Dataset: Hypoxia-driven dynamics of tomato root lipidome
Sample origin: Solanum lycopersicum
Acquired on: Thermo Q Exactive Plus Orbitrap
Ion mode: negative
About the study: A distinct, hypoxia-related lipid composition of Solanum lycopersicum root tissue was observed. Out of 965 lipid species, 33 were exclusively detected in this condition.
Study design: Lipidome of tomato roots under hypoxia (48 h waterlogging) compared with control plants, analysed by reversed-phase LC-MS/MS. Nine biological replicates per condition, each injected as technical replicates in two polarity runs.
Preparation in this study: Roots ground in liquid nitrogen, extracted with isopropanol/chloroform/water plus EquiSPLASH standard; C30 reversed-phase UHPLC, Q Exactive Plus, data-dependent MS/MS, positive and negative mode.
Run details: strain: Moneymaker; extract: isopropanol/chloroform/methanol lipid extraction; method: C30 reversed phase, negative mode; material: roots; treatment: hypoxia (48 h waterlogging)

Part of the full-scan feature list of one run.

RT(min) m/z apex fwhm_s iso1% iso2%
23.49 130.9278 3.4e5 18 - -
23.49 259.9007 2.2e5 19 - -
23.49 112.9804 2.0e5 16 - -
23.49 158.9676 1.2e5 27 - -
23.49 158.9689 1.1e5 21 - -
23.49 330.8571 1.0e5 19 - -
23.49 335.8561 9.9e4 19 - -
23.49 930.7254 8.9e4 10 57 -
23.49 100.9447 8.4e4 13 - -
23.49 583.1365 7.2e4 8 - -
23.49 115.9249 6.7e4 21 - -
23.49 144.9165 6.7e4 14 - -
23.49 158.9841 6.6e4 14 - -
23.49 183.8971 6.4e4 51 - -
23.49 329.9019 6.0e4 19 - -
23.49 274.8959 6.0e4 19 - -
23.51 668.6206 2.6e5 8 44 -
23.51 115.9608 8.7e4 8 - -
23.51 294.9505 7.6e4 19 - -
23.51 158.9105 6.8e4 10 - -
23.51 116.9692 5.6e4 19 - -
23.54 724.6467 2.8e5 8 45 12
23.54 838.6317 2.3e5 8 60 14
23.65 952.7380 1.3e5 9 64 27
23.67 147.9201 1.9e5 5 - -
23.68 884.6712 1.8e5 9 - -
23.70 883.6674 2.8e5 9 - -
23.70 845.6518 6.7e4 8 43 18
23.71 898.6995 1.0e5 8 76 21
23.72 113.0231 1.5e5 5 - -
23.75 975.5637 9.4e4 10 87 23
23.78 585.5254 1.9e5 10 51 10
23.78 112.9440 7.4e4 10 - -
23.78 127.0387 6.8e4 9 - -
23.81 115.9144 6.9e4 12 - -
23.81 158.9082 5.5e4 6 - -
23.84 133.9223 5.2e5 8 - -
23.84 383.2595 4.3e5 31 30 -
23.84 597.1889 2.4e5 19 42 -
23.84 780.6340 1.8e5 6 34 -
